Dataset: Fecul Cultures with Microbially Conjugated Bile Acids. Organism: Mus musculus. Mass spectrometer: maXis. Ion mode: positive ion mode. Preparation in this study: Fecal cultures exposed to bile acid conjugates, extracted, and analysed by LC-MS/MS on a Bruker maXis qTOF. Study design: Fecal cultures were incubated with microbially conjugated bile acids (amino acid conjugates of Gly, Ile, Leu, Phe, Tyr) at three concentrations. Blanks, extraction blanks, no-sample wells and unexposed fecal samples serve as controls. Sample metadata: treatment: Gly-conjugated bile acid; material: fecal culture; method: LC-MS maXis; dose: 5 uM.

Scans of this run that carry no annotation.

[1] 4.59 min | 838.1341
strong (>30%): 245.1105
medium (5-30%): 359.2069 455.2578 475.2183 486.2474 583.3193 584.3248 635.3446 653.3594 827.4116
weak (<5%): 246.1138 355.1629 373.1675 426.2322 476.2250 624.3651 654.3577 655.3688

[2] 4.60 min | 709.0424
strong (>30%): 200.1384
medium (5-30%): 86.0952 115.0768 155.1127 183.1106 201.1402 226.1161 228.1330 229.1195 229.1403 245.1115 263.1387 306.1533 407.1803 425.2148 425.7233 455.2887 633.6652

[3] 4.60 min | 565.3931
strong (>30%): 120.0782 565.3972
medium (5-30%): 158.0930 199.1031 217.1333 219.1482 223.1036 227.0996 247.1414 344.1537
weak (<5%): 125.1095 140.0639 175.1190 298.1873 326.1733 337.0992 471.2134 494.3224

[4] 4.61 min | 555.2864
strong (>30%): 120.0795 223.1059 227.1012
medium (5-30%): 121.0826 217.1327 219.1486 224.1082 228.1048 245.1269 247.1424 318.1792 326.1676 327.1659 374.1685 415.2288 471.2198 473.2404 542.2592

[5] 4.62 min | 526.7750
strong (>30%): 120.0798 199.1061 227.1031 267.1477 295.1410 344.1770 394.2088
medium (5-30%): 187.1425 217.1283 229.1151 229.1507 245.1234 268.1493 296.1443 345.1840 395.2086 465.2463 491.2572

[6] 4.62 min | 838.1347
strong (>30%): 245.1097
medium (5-30%): 246.1109 341.1388 453.2504 456.2569 583.3201 584.3141 636.3239 653.3651 654.3575
weak (<5%): 101.0672 175.1069 242.1464 454.2267 455.2593 472.2887 752.3903 828.4176

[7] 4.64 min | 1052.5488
strong (>30%): 245.1106 588.2997 827.4260 1052.5396
medium (5-30%): 246.1156 342.1735 344.1771 345.1818 465.2462 562.2998 583.3179 584.3241 589.3013 659.3361 660.3353 709.3633 710.3727 828.4294

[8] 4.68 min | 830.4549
strong (>30%): 175.1074 200.1376 228.1334 322.1414 583.3198 647.3117
medium (5-30%): 201.1407 247.1115 323.1492 326.1660 421.2123 455.2626 528.2654 580.8380 584.3221 630.3760 630.8691 648.3084

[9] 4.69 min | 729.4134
strong (>30%): 200.1407 228.1346 344.1793
medium (5-30%): 199.1078 201.1450 227.1048 229.1140 229.1447 308.1941 326.1756 342.1796 345.1848 455.2726 463.7624 555.3277 583.3210 584.3300 638.3435

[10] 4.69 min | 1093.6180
strong (>30%): 344.1790 345.1840 926.4980 927.4997
medium (5-30%): 228.1403 454.2185 472.2342 473.2349 535.3190 537.3273 585.3108 928.4724 929.5019 1025.5513 1026.5562 1062.2142 1089.7366 1091.8971

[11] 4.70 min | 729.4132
strong (>30%): 200.1379 227.1001 228.1330 344.1786 583.3284
medium (5-30%): 86.0929 118.0850 199.1040 201.1429 230.1074 245.1188 247.1348 342.1807 345.1816 405.2001 455.2584 472.2919 584.3220

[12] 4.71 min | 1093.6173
strong (>30%): 344.1796
medium (5-30%): 245.1075 345.1871 472.2405 535.3096 585.3226 926.4913 927.5051 1093.6119
weak (<5%): 227.0935 346.1850 389.2379 472.2035 473.2368 928.4901 946.7311 986.8497 1022.8401

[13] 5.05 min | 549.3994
strong (>30%): 549.4037
medium (5-30%): 175.1183 321.2560
weak (<5%): 115.0801 126.0539 140.0813 161.0983 170.0221 215.0637 229.1639 317.1706 338.2668 339.2664 349.2282 496.3548 497.3409 531.3842 532.3992

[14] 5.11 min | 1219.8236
strong (>30%): 353.2447 389.2663 813.5475 814.5510
medium (5-30%): 354.2475 371.2558 390.2698 407.2760 795.5372 796.5391 815.5555
weak (<5%): 335.2336 372.2598 391.2692 408.2765 816.5594

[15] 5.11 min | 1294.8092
strong (>30%): 835.5322 836.5369
medium (5-30%): 424.3023 425.3072 429.2581 830.5792 831.5829 837.5383 888.5385 889.5383 890.5388 893.4890
weak (<5%): 447.2692 487.2194 813.5411 814.5534 832.5840 838.5436

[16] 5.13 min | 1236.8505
strong (>30%): 424.3034
medium (5-30%): 353.2454 389.2677 425.3069 813.5478 814.5518 830.5753 831.5781
weak (<5%): 390.2712 407.2773 426.3102 429.2602 815.5573 832.5788 835.5306

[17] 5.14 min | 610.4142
strong (>30%): 353.2454 371.2551 389.2674
medium (5-30%): 245.1530 271.1667 272.1689 317.2248 335.2352 336.2391 354.2487 372.2618 390.2684
weak (<5%): 285.1812 297.1821 311.1978 355.2504 391.2773 407.2755

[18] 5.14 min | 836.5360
strong (>30%): 429.2604
medium (5-30%): 430.2633 447.2717 448.2763
weak (<5%): 353.2452 354.2492 389.2674 390.2706 425.3106 431.2651 836.5380

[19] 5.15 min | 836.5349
strong (>30%): 429.2600 447.2704
medium (5-30%): 430.2635 448.2733
weak (<5%): 353.2458 354.2495 371.2570 389.2679 390.2695 431.2663 836.5441

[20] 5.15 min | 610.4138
strong (>30%): 353.2473 371.2570 389.2684
medium (5-30%): 245.1531 271.1665 335.2337 336.2364 354.2521 372.2677 390.2751
weak (<5%): 193.1210 246.1599 253.1548 297.1820 311.2023 355.2498 373.2659 407.2805

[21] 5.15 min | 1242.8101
strong (>30%): 424.3018 429.2569 835.5295 836.5344
medium (5-30%): 389.2644 425.3063 426.3133 430.2603 447.2706 814.5553 815.5555 831.5802 832.5766 837.5347 838.5349
weak (<5%): 390.2700 813.5436 830.5765

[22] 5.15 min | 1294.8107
strong (>30%): 835.5323 836.5362
medium (5-30%): 424.3038 429.2599 830.5764 831.5804 837.5369 888.5393 889.5370 893.4941
weak (<5%): 425.3082 447.2709 482.2662 487.2145 813.5454 814.5643 832.5854 890.5362

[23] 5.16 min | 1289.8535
strong (>30%): 424.3034 830.5776 831.5858 835.5406
medium (5-30%): 425.3071 429.2642 813.5577 814.5536 832.5889 836.5397
weak (<5%): 353.2422 389.2709 447.2670 815.5582 882.2274 888.5568 1219.9933 1236.8490

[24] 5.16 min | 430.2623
strong (>30%): 209.1263 341.2394 353.2448 356.2541 430.2649
medium (5-30%): 115.0689 117.0751 135.0752 141.0645 147.1175 159.1109 166.0588 171.1162 179.0363 224.1568 226.1664 275.1844 394.2661

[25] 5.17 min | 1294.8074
strong (>30%): 835.5339 836.5357
medium (5-30%): 424.3009 425.2935 429.2514 482.2672 484.2603 487.2324 830.5702 831.5818 832.5940 837.5439 888.5474 889.5449 890.5255 893.4846 1061.9932 1251.3717

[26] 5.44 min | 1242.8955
strong (>30%): 426.3175 817.5787 818.5823 834.6051
medium (5-30%): 373.2699 427.3210 819.5850 835.6092 836.6115 839.5590
weak (<5%): 355.2599 374.2739 391.2794 428.3249 431.2733 799.5679

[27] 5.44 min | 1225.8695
strong (>30%): 373.2716 817.5817 818.5844
medium (5-30%): 355.2611 374.2752 391.2837 799.5704 800.5748 819.5870
weak (<5%): 356.2636 781.5591

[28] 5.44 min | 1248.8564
strong (>30%): 426.3173 427.3224 431.2754 818.5816 819.5865 839.5616 840.5649
medium (5-30%): 373.2700 374.2752 428.3218 432.2759 817.5776 820.5875 834.6061 835.6062 836.6113 837.6095 841.5685

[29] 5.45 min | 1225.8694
strong (>30%): 373.2716 817.5781 818.5813
medium (5-30%): 355.2611 374.2748 391.2825 799.5685 800.5707 819.5843
weak (<5%): 356.2630 392.2856 781.5575 820.5864

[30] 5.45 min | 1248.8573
strong (>30%): 426.3186 427.3224 431.2738 818.5833 819.5887 839.5604 840.5663
medium (5-30%): 373.2703 374.2719 428.3237 432.2784 817.5757 820.5858 834.6063 835.6095 836.6105 837.6090 841.5719

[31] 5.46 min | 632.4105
strong (>30%): 355.2624 373.2716
medium (5-30%): 337.2533 356.2659 374.2767 431.2792 465.2526 623.3885
weak (<5%): 97.0651 123.0411 221.1182 223.0908 227.1798 411.2136 447.2428 449.2877 466.2435 614.8928

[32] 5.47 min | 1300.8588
strong (>30%): 839.5641 840.5714
medium (5-30%): 431.2773 489.2340 841.5788 897.5192
weak (<5%): 484.2795 835.6117 842.5669 892.5553 893.5829 894.5526

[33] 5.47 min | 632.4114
strong (>30%): 355.2621 356.2668 373.2707
medium (5-30%): 159.1163 374.2714 391.2873 431.2749 432.2772 447.2415 465.2514 483.2633 623.4173
weak (<5%): 195.0935 223.0931 224.1038 337.2444 392.7522 466.2569

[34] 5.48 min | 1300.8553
strong (>30%): 839.5624 840.5669
medium (5-30%): 431.2758 489.2281 841.5697 892.5797 897.5280
weak (<5%): 432.2809 484.2805 484.3313 817.5861 834.6087 894.5632

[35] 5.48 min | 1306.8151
strong (>30%): 489.2351 897.5211 898.5222 899.5192
medium (5-30%): 490.2390 491.2331 839.5615 840.5627 841.5743 861.5453 900.5229
weak (<5%): 431.2724 492.2256 493.2345 842.5800 894.5463 894.5917 901.5145

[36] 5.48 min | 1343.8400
strong (>30%): 839.5645 840.5663
medium (5-30%): 431.2698 841.5677 842.5730
weak (<5%): 879.5921 938.5286

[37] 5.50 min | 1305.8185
strong (>30%): 489.2331 490.2349 897.5157 898.5258 899.5175
medium (5-30%): 431.2679 491.2269 839.5588 840.5667 841.5576 842.5717 861.5403 900.5272
weak (<5%): 101.0598 454.2582 487.2214 492.2287 862.5292

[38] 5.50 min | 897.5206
strong (>30%): 489.2362 491.2345
medium (5-30%): 99.0423 271.1098 431.2754 432.2845 433.2795 453.2591 487.2185 490.2358 492.2362 839.5927 840.5480 862.5572
weak (<5%): 322.0468 427.2200 485.2407 839.5339

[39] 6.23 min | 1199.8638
strong (>30%): 415.2805 807.5717 808.5767
medium (5-30%): 416.2841 417.2878 433.2922 809.5798
weak (<5%): 434.2961 810.5790

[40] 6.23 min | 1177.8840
strong (>30%): 357.2761 375.2864 785.5909 786.5946
medium (5-30%): 358.2792 376.2895 393.2968 767.5783 768.5849 787.5967
weak (<5%): 339.2664 359.2817

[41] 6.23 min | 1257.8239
strong (>30%): 473.2393 475.2393
medium (5-30%): 474.2453 476.2470 865.5349 866.5396 867.5341
weak (<5%): 416.2922 807.5602 808.5764 829.5466 868.5395 1027.0583 1055.9757

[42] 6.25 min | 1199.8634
strong (>30%): 415.2776 807.5673 808.5709
medium (5-30%): 416.2816 433.2883 809.5735
weak (<5%): 417.2834 434.2928 810.5746

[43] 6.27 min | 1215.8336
strong (>30%): 431.2497 823.5295 824.5368
medium (5-30%): 432.2551 825.5325 826.5406
weak (<5%): 433.2507 827.5290 1215.8280

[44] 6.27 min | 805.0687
strong (>30%): 415.2777
medium (5-30%): 357.2747 410.3209 416.2814 433.2886
weak (<5%): 358.2781 375.2866 434.2929 608.4122 608.9244

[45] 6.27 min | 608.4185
strong (>30%): 357.2735
medium (5-30%): 135.1118 195.1412 321.2495 339.2610 358.2776 431.2520 449.2553 599.4122 608.4180
weak (<5%): 161.1319 189.1647 201.1620 218.1365 243.2110 293.1316 359.2846 599.9237

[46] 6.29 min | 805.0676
strong (>30%): 415.2775
medium (5-30%): 357.2751 410.3226 416.2821 433.2890
weak (<5%): 358.2793 375.2835 434.2908 608.4124

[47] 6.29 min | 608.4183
strong (>30%): 357.2756
medium (5-30%): 195.1304 339.2600 358.2832 449.2549 608.4195
weak (<5%): 109.0596 147.1131 151.1103 167.1020 181.0757 189.1570 194.1285 201.1665 215.1770 247.1643 359.2754 467.2596

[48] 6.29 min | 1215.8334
strong (>30%): 431.2549 823.5424 824.5442
medium (5-30%): 432.2556 825.5430 826.5303
weak (<5%): 426.3282 434.2500 821.5099 826.5694 1215.8236

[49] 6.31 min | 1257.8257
strong (>30%): 473.2379
medium (5-30%): 474.2420 475.2336 865.5322 866.5266 867.5308
weak (<5%): 471.2196 476.2363 808.5775 829.5573 868.5323

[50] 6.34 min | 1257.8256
strong (>30%): 473.2336 474.2393
medium (5-30%): 471.2207 475.2375 476.2331 863.5336 865.5229 866.5065 867.5272
weak (<5%): 355.1325 410.3077 472.2129 477.2378 864.5363 866.5504 867.4835 868.5277 886.3520

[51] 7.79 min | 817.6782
strong (>30%): 184.0713
medium (5-30%): 87.0994 123.0376 127.0781 185.0725 196.0706 209.0734 209.1086 267.1189 269.1339 443.2289 449.2072
weak (<5%): 142.9443 195.0914 204.1446 274.0670 345.1869 441.2030

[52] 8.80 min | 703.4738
strong (>30%): 184.0735 703.4772
medium (5-30%): 123.0400 137.0563 195.0980 255.1232 282.2852 294.1713 325.1610 327.1474 335.2151 377.1514 391.2523 563.4968 701.3242
weak (<5%): 155.1077 311.1414 422.1368

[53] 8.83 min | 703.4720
strong (>30%): 703.4730
medium (5-30%): 137.0546 184.0711 197.0767 335.2170 336.2245 391.2440 563.5042
weak (<5%): 181.0814 183.0566 195.1021 221.1563 253.1002 253.1405 255.1142 329.1596 419.1513 564.4980

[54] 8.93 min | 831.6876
strong (>30%): 184.0724
medium (5-30%): 123.0380 137.0505 149.1304 181.0861 185.0761 211.0892 252.2724 264.2633 265.2679 369.1771 632.6293 831.6884
weak (<5%): 89.0573 415.1347 424.2300 441.2042 811.6681

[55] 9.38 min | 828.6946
strong (>30%): 184.0722 264.2697
medium (5-30%): 122.0675 181.0768 211.2046 237.1113 247.2448 252.2663 292.3005 337.1566 384.3906 473.2247 618.6307 630.6179 631.6129 632.6291 648.6353 810.6824

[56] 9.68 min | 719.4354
strong (>30%): 184.0716 329.1536
medium (5-30%): 123.0401 137.0576 185.0697 197.0792 253.0985 255.1167 327.1359 327.1765 328.1420 330.1559 413.2756 461.3527 577.5186
weak (<5%): 199.0814 225.0670 287.1691

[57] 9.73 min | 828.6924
strong (>30%): 184.0716 264.2669
medium (5-30%): 151.1484 185.0758 189.0975 234.0883 252.2696 265.2722 357.1514 399.1926 437.1949 437.2844 438.1848 473.3873 493.2808 630.6122 631.6194 648.6208

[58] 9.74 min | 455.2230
strong (>30%): 189.0139 301.1373 413.2638 414.2678
medium (5-30%): 95.0880 121.0952 123.0407 124.0798 129.9975 163.0704 167.0656 171.0091 181.0817 183.0620 249.1079 253.1134 302.1349 415.2658

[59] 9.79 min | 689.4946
strong (>30%): 689.4968
medium (5-30%): 137.0588 139.0761 164.0821 165.0517 183.0651 193.0820 294.1664 295.1047 297.1027 297.1310 299.1392 329.1509 335.2238 369.1866 377.2635 552.5145 687.3527

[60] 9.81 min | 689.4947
strong (>30%): 689.5002
medium (5-30%): 123.0428 137.0583 183.0683 193.0835 209.1135 237.1079 267.1183 297.1254 335.2195 385.1956 391.2465 409.2162
weak (<5%): 165.0925 195.0989 255.1225 323.1415 381.1915
